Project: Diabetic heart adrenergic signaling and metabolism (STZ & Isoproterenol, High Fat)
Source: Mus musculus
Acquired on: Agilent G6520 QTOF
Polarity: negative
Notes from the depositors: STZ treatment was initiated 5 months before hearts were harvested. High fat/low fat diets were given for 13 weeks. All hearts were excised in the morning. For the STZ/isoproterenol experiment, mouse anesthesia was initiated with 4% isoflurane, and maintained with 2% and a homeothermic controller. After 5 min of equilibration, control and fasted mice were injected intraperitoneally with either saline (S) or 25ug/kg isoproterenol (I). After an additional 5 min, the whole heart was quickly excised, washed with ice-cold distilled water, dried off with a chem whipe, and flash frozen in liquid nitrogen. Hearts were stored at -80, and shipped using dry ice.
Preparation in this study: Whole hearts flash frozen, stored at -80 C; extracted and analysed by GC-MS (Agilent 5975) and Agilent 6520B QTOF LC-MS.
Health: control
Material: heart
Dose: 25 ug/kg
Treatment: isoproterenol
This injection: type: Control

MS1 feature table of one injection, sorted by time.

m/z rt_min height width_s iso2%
233.029 1.06 8.6e2 7 -
232.988 1.08 1.2e3 91 -
704.468 1.08 9.0e2 43 -
247.034 1.09 1.3e3 14 -
705.487 1.11 1.0e3 64 -
848.516 1.14 1.3e3 16 -
850.493 1.14 8.7e2 10 -
652.464 1.16 1.2e3 5 -
136.882 1.19 9.6e2 24 -
367.225 1.19 8.6e2 48 -
676.456 1.21 3.0e3 72 -
465.116 1.21 9.1e2 7 -
285.083 1.22 1.3e3 88 -
256.224 1.24 1.0e3 12 -
233.031 1.24 8.6e2 7 -
825.479 1.27 1.3e3 77 -
391.269 1.27 1.0e3 93 -
325.014 1.27 8.6e2 46 -
211.069 1.31 1.4e3 7 -
800.529 1.32 8.0e2 68 -
679.472 1.34 9.5e2 21 -
834.481 1.36 1.1e3 29 -
824.475 1.37 2.4e3 72 -
637.182 1.37 1.2e3 77 -
832.472 1.41 1.9e3 61 -
681.538 1.41 9.0e2 9 -
836.510 1.42 1.2e3 49 -
289.043 1.46 9.0e2 22 -
258.906 1.47 2.0e3 16 -
848.526 1.47 1.2e3 15 -
636.184 1.47 1.1e3 68 -
630.512 1.47 1.0e3 45 -
678.458 1.49 1.3e3 23 -
822.556 1.49 1.0e3 9 -
700.491 1.51 1.1e3 37 -
701.468 1.52 3.3e3 39 -
331.250 1.52 1.6e3 40 -
653.462 1.52 1.3e3 20 -
248.961 1.52 1.1e3 13 -
465.114 1.52 9.7e2 13 -
778.528 1.52 8.3e2 17 -
677.453 1.54 3.3e3 63 -
120.029 1.54 8.1e2 39 -
699.493 1.56 2.0e3 53 -
618.557 1.56 1.4e3 34 -
657.536 1.56 1.4e3 71 -
742.509 1.56 1.1e3 18 -
146.018 1.56 9.2e2 88 -
678.568 1.56 8.0e2 20 -
327.217 1.57 3.6e3 19 -
309.206 1.57 3.3e3 18 -
590.526 1.57 3.3e3 22 17
703.469 1.57 1.7e3 55 -
650.546 1.57 1.3e3 16 -
846.584 1.57 1.3e3 27 -
833.474 1.57 1.2e3 66 -
684.562 1.57 1.1e3 77 -
600.209 1.57 1.1e3 35 -
812.511 1.57 1.0e3 14 -
725.505 1.57 1.0e3 15 70
271.086 1.59 1.1e3 39 -
437.225 1.61 1.3e3 6 -
683.557 1.61 1.3e3 81 -
177.029 1.61 8.4e2 20 -
461.267 1.62 1.6e3 5 -
136.881 1.62 1.3e3 32 -
421.122 1.62 8.4e2 6 -
188.928 1.64 2.4e3 14 -
138.931 1.64 1.2e3 15 -
850.491 1.64 1.1e3 40 -
858.487 1.64 9.0e2 7 -
233.032 1.66 1.4e3 10 -
402.121 1.66 1.1e3 9 -
316.046 1.66 1.0e3 10 -
529.260 1.66 9.8e2 14 -
339.018 1.67 1.7e3 9 -
276.036 1.67 1.1e3 8 -
938.965 1.67 8.5e2 29 -
291.089 1.67 8.2e2 8 -
247.029 1.69 4.0e3 9 -
274.038 1.69 3.2e3 9 -
487.258 1.69 1.5e3 10 -
390.113 1.69 1.1e3 6 -
472.224 1.69 9.7e2 13 -
486.238 1.69 8.4e2 14 -
325.006 1.71 3.5e3 7 45
388.114 1.71 1.8e3 9 -
286.895 1.71 1.4e3 11 -
329.079 1.71 1.1e3 8 -
288.053 1.71 9.1e2 5 -
317.076 1.71 8.9e2 7 -
208.922 1.72 1.3e3 13 -
470.235 1.72 1.1e3 16 -
215.019 1.72 9.7e2 5 -
232.911 1.74 3.0e3 11 -
249.023 1.74 1.8e3 13 -
116.959 1.74 1.6e3 12 -
136.927 1.74 1.0e3 11 -
162.828 1.74 9.1e2 10 -
246.883 1.76 1.2e3 14 -
